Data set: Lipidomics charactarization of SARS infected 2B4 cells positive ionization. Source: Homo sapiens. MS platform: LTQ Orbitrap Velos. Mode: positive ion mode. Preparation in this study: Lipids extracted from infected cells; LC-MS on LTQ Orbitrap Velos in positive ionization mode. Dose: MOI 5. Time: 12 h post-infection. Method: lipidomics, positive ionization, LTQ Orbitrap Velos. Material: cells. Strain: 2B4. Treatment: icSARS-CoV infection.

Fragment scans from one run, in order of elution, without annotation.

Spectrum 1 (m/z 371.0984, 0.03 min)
strong (>30%): 285.008 355.068
medium (5-30%): 91.057 268.978 299.060
weak (<5%): 149.044 266.998 281.049

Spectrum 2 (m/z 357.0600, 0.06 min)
strong (>30%): 268.931
medium (5-30%): 134.984 266.944 267.941 269.806 270.879 286.994 341.043
weak (<5%): 207.012 245.053 285.026 286.005 339.078

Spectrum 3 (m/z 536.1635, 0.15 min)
strong (>30%): 149.044 281.050 299.060 415.035
medium (5-30%): 167.055 221.083 223.063 239.094 341.016 344.975 359.027
weak (<5%): 225.042 326.965

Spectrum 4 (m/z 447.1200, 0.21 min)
strong (>30%): 149.044 261.072 343.014 361.024
medium (5-30%): 91.057 149.021 151.041 167.056 187.095 326.984 342.017 359.026 360.028 389.121

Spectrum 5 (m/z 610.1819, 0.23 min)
strong (>30%): 285.008 355.068
medium (5-30%): 149.044 221.083 239.094 281.050 299.060 344.974 400.983 415.034 418.993
weak (<5%): 91.057 167.055 268.977

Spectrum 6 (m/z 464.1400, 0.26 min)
strong (>30%): 155.031 231.760 284.156 389.225 404.941 438.516 440.036
medium (5-30%): 92.986 109.074 146.073 150.915 153.066 153.074 255.983

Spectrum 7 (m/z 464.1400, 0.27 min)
strong (>30%): 446.352 447.133
medium (5-30%): 339.325 429.298 445.671 448.896 455.811
weak (<5%): 364.199 404.252 415.357 419.256 420.409 434.431 455.037

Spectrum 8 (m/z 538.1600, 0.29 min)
strong (>30%): 149.044 281.050 283.047 299.060 300.061 301.058 346.973 417.032
medium (5-30%): 151.041 167.055 282.050 344.974 361.025 521.917

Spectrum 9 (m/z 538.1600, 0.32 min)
strong (>30%): 505.095 521.147
medium (5-30%): 280.986 283.033 519.477 520.370
weak (<5%): 282.015 504.163 528.745

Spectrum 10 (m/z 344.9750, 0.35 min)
strong (>30%): 327.158
medium (5-30%): 299.098 301.072 326.291 328.086 328.879
weak (<5%): 226.224 241.201 265.100 283.162 285.144 288.209 313.127 317.145

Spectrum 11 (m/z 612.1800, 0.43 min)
strong (>30%): 285.009 355.068 356.068 357.066
medium (5-30%): 149.044 221.083 239.094 281.050 286.008 287.005 299.061 301.057 423.193 437.211

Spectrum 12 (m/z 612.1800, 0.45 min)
strong (>30%): 355.023 357.036 593.367 594.318 595.215
medium (5-30%): 356.054 568.252 576.361 577.280 600.090 601.030 602.183 603.114 603.901

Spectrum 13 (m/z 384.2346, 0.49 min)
strong (>30%): 366.195 367.171
medium (5-30%): 324.199 338.203 340.204 348.123 349.128 356.154 365.257 375.060 375.885
weak (<5%): 325.131 339.188 341.206

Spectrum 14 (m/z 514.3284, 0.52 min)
strong (>30%): 496.268 497.238 505.253 505.983
medium (5-30%): 415.281 454.225 470.070 471.230 478.229 479.234 491.999 495.324 498.235 501.685

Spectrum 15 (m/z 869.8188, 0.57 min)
strong (>30%): 825.398 851.450 852.400
medium (5-30%): 810.369 826.510 833.478 834.573 842.524 849.523 850.331 853.345 855.079 860.912 865.738

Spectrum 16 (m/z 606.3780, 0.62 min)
strong (>30%): 588.287 589.302 595.209 597.647
medium (5-30%): 265.168 267.219 546.496 562.359 570.241 571.408 584.180 586.291 596.656 598.303

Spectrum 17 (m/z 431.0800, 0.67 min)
strong (>30%): 320.897 343.015 413.139
medium (5-30%): 208.903 311.257 318.913 340.992 341.990 385.272 412.446 414.102 422.333
weak (<5%): 387.274 395.293

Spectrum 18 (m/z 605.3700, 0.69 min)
strong (>30%): 265.212 587.332 588.356
medium (5-30%): 249.221 267.264 507.362 531.183 545.272 561.359 570.453 577.267 583.990 593.697 596.522

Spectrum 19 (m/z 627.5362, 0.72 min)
strong (>30%): 341.300 615.741
medium (5-30%): 583.371 600.961 609.352 610.338 616.543 618.518
weak (<5%): 269.236 309.335 442.326 586.075 591.428 592.283

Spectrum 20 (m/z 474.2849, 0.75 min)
strong (>30%): 415.194
medium (5-30%): 119.028 397.207 456.197 457.125
weak (<5%): 281.027 414.427 430.401 431.145 432.218 439.245 463.093 464.975 465.865

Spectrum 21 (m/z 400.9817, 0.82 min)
strong (>30%): 300.148 383.183
medium (5-30%): 199.014 283.207 299.148 301.203 311.233 355.053 357.136 365.295 382.336 384.157 385.956 392.185

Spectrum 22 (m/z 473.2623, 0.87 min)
strong (>30%): 455.164 456.006
medium (5-30%): 397.336 410.411 411.346 413.170 416.271 417.338 429.159 431.097 437.403 463.704 464.736 465.348

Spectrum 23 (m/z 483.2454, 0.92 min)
strong (>30%): 227.043 415.211 465.109 466.221
medium (5-30%): 171.076 227.832 283.094 341.285 397.190 423.318 439.289 447.259 474.056 474.934

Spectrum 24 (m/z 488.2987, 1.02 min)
strong (>30%): 415.262 470.170 471.218
medium (5-30%): 401.038 429.306 444.294 445.773 447.165 452.452 453.353 466.079 472.134 478.938 479.906

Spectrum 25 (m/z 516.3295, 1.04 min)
strong (>30%): 498.170 499.131
medium (5-30%): 442.176 456.132 457.111 460.260 471.243 472.346 473.338 480.353 481.200 488.228 507.115 508.032

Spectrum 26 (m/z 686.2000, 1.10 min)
strong (>30%): 429.037 431.065 668.571 674.422
medium (5-30%): 341.038 343.040 355.088 356.154 357.085 430.069 659.594 667.588 669.359 676.983

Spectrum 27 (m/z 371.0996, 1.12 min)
strong (>30%): 285.008 355.068
medium (5-30%): 91.057 268.977
weak (<5%): 149.044 266.998 281.050 299.060

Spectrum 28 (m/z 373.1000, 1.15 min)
strong (>30%): 287.005
medium (5-30%): 91.057 93.054 268.993 270.976 283.048 285.008 286.008 301.057 357.067
weak (<5%): 111.044 149.043 257.260 292.270

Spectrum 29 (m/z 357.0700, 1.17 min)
strong (>30%): 268.961
medium (5-30%): 266.946 267.991 287.044 339.124 340.163 341.009
weak (<5%): 135.060 245.109 265.205 269.997 270.988 284.998 312.228

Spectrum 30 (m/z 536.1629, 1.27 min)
strong (>30%): 149.044 281.050 299.060 415.034
medium (5-30%): 167.055 221.083 223.063 239.094 341.016 344.975 359.027
weak (<5%): 225.042 326.965 520.915

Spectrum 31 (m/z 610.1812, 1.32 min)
strong (>30%): 285.008 355.068
medium (5-30%): 149.044 221.083 239.094 281.050 299.060 344.975 400.982 415.034 418.994
weak (<5%): 91.057 167.054 225.041

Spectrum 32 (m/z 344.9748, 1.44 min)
strong (>30%): 327.113
medium (5-30%): 326.152 328.183 328.993
weak (<5%): 241.262 283.055 285.162 300.177 301.183 303.189 309.354 313.234 314.945 317.322

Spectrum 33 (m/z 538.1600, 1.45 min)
strong (>30%): 149.044 281.049 283.047 299.060 300.061 301.057 346.973 417.032 521.916
medium (5-30%): 167.054 282.050 361.024 460.948 522.914

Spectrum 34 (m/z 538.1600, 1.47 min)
strong (>30%): 505.095 521.120
medium (5-30%): 280.977 283.000 519.488 520.358 521.749
weak (<5%): 281.971

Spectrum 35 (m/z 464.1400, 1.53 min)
strong (>30%): 404.939
medium (5-30%): 123.054 138.948 150.150 193.846 272.051 446.001

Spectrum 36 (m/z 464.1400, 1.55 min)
strong (>30%): 446.125 447.124
medium (5-30%): 403.968 419.462 420.422 429.231 455.324 458.681
weak (<5%): 171.127 339.374 391.310 398.930 405.375 428.373

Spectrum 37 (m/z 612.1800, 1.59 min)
strong (>30%): 355.068 356.068 357.066
medium (5-30%): 149.044 221.083 223.080 239.095 281.049 285.008 286.008 287.006 299.061 301.059 402.983

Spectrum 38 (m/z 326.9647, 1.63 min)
strong (>30%): 98.984 326.960
medium (5-30%): 174.991
weak (<5%): 95.085 133.086 153.069 233.035 250.997 268.976 285.008 308.059 309.062 311.939

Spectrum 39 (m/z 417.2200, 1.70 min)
strong (>30%): 119.085 120.088
medium (5-30%): 121.092 346.972 417.220
weak (<5%): 235.087 236.912 277.057 306.797 318.668 361.167 382.310

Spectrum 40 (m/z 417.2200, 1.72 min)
strong (>30%): 119.018 120.120 399.183
medium (5-30%): 121.118 127.016 296.106 297.256 373.301 381.406 389.397 400.213 401.074 408.026 409.054

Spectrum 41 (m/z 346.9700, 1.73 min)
strong (>30%): 108.044 329.050
medium (5-30%): 109.047 239.080 254.043 269.977 311.040
weak (<5%): 92.893 100.119 109.001 160.011 251.894 281.285

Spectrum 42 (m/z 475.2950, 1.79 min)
strong (>30%): 419.192
medium (5-30%): 363.196 416.202 457.231 458.102 466.091
weak (<5%): 415.401 419.975 431.166 439.412

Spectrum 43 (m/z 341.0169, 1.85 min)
strong (>30%): 323.138
medium (5-30%): 267.265 281.281 285.284 305.294 324.777 326.047
weak (<5%): 268.994 279.143 282.144 297.185 317.664 331.341 331.958

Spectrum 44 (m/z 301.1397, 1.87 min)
strong (>30%): 240.267 283.110 284.200
medium (5-30%): 131.010 159.197 217.112 225.087 227.190 239.175 241.191 244.069 255.310 258.825 273.250

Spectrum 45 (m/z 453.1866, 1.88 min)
strong (>30%): 453.186
medium (5-30%): 435.331
weak (<5%): 102.127 122.840 148.164 167.986 181.117 210.184 223.884 319.116 436.218

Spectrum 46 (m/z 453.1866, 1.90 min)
strong (>30%): 435.110
medium (5-30%): 352.103 353.301 393.164 409.193 410.797 425.116 436.216 437.056 443.964 444.948
weak (<5%): 340.859 397.232 417.027

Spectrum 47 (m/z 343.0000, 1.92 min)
strong (>30%): 240.186 325.180 326.926
medium (5-30%): 243.093 307.345 312.984 315.222 324.346 326.044 328.107
weak (<5%): 247.236 283.056 297.089 333.983

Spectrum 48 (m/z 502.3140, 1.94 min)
strong (>30%): 94.965 102.103 119.085 121.028 133.085 153.864 291.231 315.218 361.273 400.673 420.998 453.060 458.159 485.123

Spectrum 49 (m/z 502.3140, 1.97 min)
strong (>30%): 361.254 415.260 484.200 485.260
medium (5-30%): 459.249 467.319 493.039 494.031
weak (<5%): 428.925 441.414 442.234 456.295 458.214 466.247

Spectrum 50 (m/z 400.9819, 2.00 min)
strong (>30%): 400.982
weak (<5%): 92.898 119.085 151.871 214.055 226.181 283.263 313.909 384.948 385.959

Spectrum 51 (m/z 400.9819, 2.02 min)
strong (>30%): 300.179 383.187 384.224
medium (5-30%): 299.129 301.156 311.340 341.378 356.054 357.125 365.196 371.972 382.410 386.011 391.789

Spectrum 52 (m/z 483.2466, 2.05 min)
strong (>30%): 415.200 465.086 466.175
medium (5-30%): 199.145 227.101 267.150 439.189 447.026 455.332 467.167 474.541
weak (<5%): 125.081 341.348 475.522

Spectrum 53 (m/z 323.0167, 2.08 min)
strong (>30%): 323.018
medium (5-30%): 304.023
weak (<5%): 98.984 175.001 251.033 252.036 295.022 305.026

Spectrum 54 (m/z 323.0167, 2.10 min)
strong (>30%): 305.089
medium (5-30%): 210.939 249.224 253.134 263.178 265.318 267.140 277.222 279.093 287.241 288.063 304.212 306.134 313.674

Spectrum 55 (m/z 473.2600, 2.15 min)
strong (>30%): 431.200 455.192
medium (5-30%): 341.290 369.415 384.976 413.096 415.234 416.348 417.368 429.230 430.396 437.214 456.222 465.210

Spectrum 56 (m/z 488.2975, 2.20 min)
strong (>30%): 415.191 470.163 471.213
medium (5-30%): 281.246 401.055 428.405 429.203 443.213 444.154 445.084 453.294 466.033 478.889 479.725

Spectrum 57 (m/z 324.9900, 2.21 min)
strong (>30%): 151.071 165.087 211.129 255.154 269.129 296.023 297.008
medium (5-30%): 98.984 209.113 252.037 306.027

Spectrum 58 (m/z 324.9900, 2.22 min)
strong (>30%): 307.163
medium (5-30%): 209.073 211.069 237.030 255.180 265.278 267.146 269.106 279.195 280.986 289.172 290.246 306.203 308.166

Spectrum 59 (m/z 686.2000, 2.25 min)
strong (>30%): 429.144 430.152 431.075
medium (5-30%): 341.083 343.100 355.139 356.079 357.100 642.228 659.779 668.410 669.360 673.968 674.616

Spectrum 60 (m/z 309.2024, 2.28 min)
strong (>30%): 291.239
medium (5-30%): 117.148 193.146 221.147 233.140 249.175 253.041 263.168 265.049 273.192 281.210 292.151
weak (<5%): 209.260 266.823

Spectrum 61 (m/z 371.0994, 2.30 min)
strong (>30%): 285.008 355.068
medium (5-30%): 91.057 268.977
weak (<5%): 149.044 266.997 281.051 299.060

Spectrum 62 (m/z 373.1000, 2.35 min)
strong (>30%): 287.005 357.065
medium (5-30%): 91.057 285.008 286.008
weak (<5%): 93.053 187.096 221.824 225.127 236.055 268.993 270.974 301.056 360.918

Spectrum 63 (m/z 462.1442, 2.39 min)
strong (>30%): 445.097
medium (5-30%): 444.178
weak (<5%): 342.302 404.143 416.279 417.264 418.216 431.431 452.986 453.726

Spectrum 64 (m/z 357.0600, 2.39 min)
strong (>30%): 285.008 286.009 287.006
medium (5-30%): 91.057 108.044 270.975
weak (<5%): 93.054 268.995 269.977 341.034

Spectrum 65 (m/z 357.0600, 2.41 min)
strong (>30%): 268.951 339.119
medium (5-30%): 245.192 266.980 267.956 287.011 338.337 340.197 341.003
weak (<5%): 269.952 270.968 297.252 311.188 348.214

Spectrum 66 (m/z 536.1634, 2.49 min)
strong (>30%): 149.044 281.050 299.060 344.974
medium (5-30%): 167.055 221.083 223.062 225.042 239.094 341.015 359.027 415.034 520.916
weak (<5%): 326.964

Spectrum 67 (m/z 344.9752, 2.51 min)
strong (>30%): 288.288 317.090 327.071
medium (5-30%): 173.159 193.848 213.799 224.006 226.217 269.976 326.072 326.963 327.233 327.982

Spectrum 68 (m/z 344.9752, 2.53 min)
strong (>30%): 327.131
medium (5-30%): 326.224 328.223 329.001
weak (<5%): 233.131 283.109 285.096 288.280 301.033 309.250 310.150 315.036 317.132

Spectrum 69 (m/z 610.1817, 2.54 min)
strong (>30%): 285.008 355.068
medium (5-30%): 149.044 221.083 239.094 281.050 299.060 344.974 400.983 415.034 418.993
weak (<5%): 91.057 167.055 225.042

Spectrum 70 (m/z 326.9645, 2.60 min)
strong (>30%): 98.984 326.961
medium (5-30%): 174.991
weak (<5%): 133.086 153.069 233.035 250.998 251.045 285.008 308.061 309.066 311.939

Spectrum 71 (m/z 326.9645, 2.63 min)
strong (>30%): 250.959 309.136
medium (5-30%): 133.018 174.964 177.028 221.030 239.203 253.191 291.168 308.273 310.115
weak (<5%): 283.182 296.945 298.828

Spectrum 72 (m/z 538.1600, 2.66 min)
strong (>30%): 149.044 167.055 184.073 281.050 283.047 299.060 300.061 301.058 346.973 491.085 502.053 521.915 522.913
medium (5-30%): 151.041

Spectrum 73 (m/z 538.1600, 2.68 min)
strong (>30%): 505.129 520.151 521.103
medium (5-30%): 281.030 282.970 519.390 521.780
weak (<5%): 183.953 282.081 353.241 494.303 529.368

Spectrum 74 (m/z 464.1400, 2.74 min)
strong (>30%): 123.054 404.938
medium (5-30%): 97.118 218.875 337.934 345.214

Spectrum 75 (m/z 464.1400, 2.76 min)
strong (>30%): 446.213 447.083
medium (5-30%): 197.208 404.142 420.194 445.535 454.684 455.511 464.136
weak (<5%): 405.280 422.135 429.226 441.971 458.233

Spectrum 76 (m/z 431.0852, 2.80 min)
strong (>30%): 320.900 413.072
medium (5-30%): 318.910 342.971
weak (<5%): 208.926 414.103

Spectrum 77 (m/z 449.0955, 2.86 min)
strong (>30%): 431.335 432.089 433.115
medium (5-30%): 393.067 405.165 413.268 414.161 427.241 430.071 440.459
weak (<5%): 403.087 421.273 426.364 439.392

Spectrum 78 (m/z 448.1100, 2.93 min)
strong (>30%): 432.074
medium (5-30%): 404.181 429.193 430.178 431.169 439.147
weak (<5%): 388.162 395.188 413.236 433.498 439.992 441.972

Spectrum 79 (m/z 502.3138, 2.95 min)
strong (>30%): 119.085 121.028 281.809 343.771 359.202 361.272 431.818 485.119
medium (5-30%): 132.821 145.837 161.027 176.042 320.098 328.947

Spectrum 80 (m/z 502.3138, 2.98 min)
strong (>30%): 361.247 484.232 485.305
medium (5-30%): 281.070 387.212 415.307 446.203 458.189 459.184 460.152 492.970 494.039
weak (<5%): 443.192 496.019

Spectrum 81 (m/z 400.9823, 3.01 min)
strong (>30%): 300.090 383.237 384.130 385.947
medium (5-30%): 201.118 283.165 299.195 301.121 341.102 357.101 365.315 382.293 391.935 392.759

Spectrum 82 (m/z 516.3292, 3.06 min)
strong (>30%): 498.275 499.266 508.022
medium (5-30%): 373.262 460.368 462.974 470.362 472.299 473.267 480.569 481.255 500.112 504.189 506.874

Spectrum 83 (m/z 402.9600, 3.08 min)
strong (>30%): 283.243 385.158 386.101 387.908 402.959
medium (5-30%): 345.043 356.165 357.244 359.169 361.148 367.128 384.252 386.947 394.400

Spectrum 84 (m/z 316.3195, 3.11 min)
strong (>30%): 298.160 299.137 316.322
medium (5-30%): 186.886 242.167 256.269 257.115 258.244 260.120 270.207 272.342 280.292 281.073 285.977

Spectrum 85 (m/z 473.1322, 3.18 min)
strong (>30%): 413.058 431.094
medium (5-30%): 455.083 456.067
weak (<5%): 417.337 429.325 464.262

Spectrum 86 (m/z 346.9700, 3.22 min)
strong (>30%): 108.044 329.050
medium (5-30%): 109.047 239.080 254.044 269.978 346.970
weak (<5%): 124.039 235.813 271.958 311.042

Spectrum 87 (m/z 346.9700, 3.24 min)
strong (>30%): 328.980
medium (5-30%): 108.056 239.050 311.218 329.862
weak (<5%): 227.212 247.172 287.168 301.158 302.115 303.036 319.211 331.027 338.226

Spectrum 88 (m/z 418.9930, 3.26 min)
strong (>30%): 363.154 401.122
medium (5-30%): 127.080 275.210 293.080 359.376 373.346 383.081 400.249 402.160 402.998 409.974 410.900
weak (<5%): 395.973

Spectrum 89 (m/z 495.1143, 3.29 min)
strong (>30%): 476.286 477.280 478.200
medium (5-30%): 335.741 377.272 395.281 420.364 434.458 435.216 453.158 459.422 485.078 486.108 487.044

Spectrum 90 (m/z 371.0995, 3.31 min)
strong (>30%): 285.008 355.068
medium (5-30%): 91.057 268.977 299.061
weak (<5%): 149.044 266.997 281.050 339.038

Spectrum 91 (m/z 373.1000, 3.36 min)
strong (>30%): 287.005 357.065
medium (5-30%): 91.057 187.095 270.974 285.008 286.009 301.058
weak (<5%): 93.054 169.086 268.993 283.046 341.035
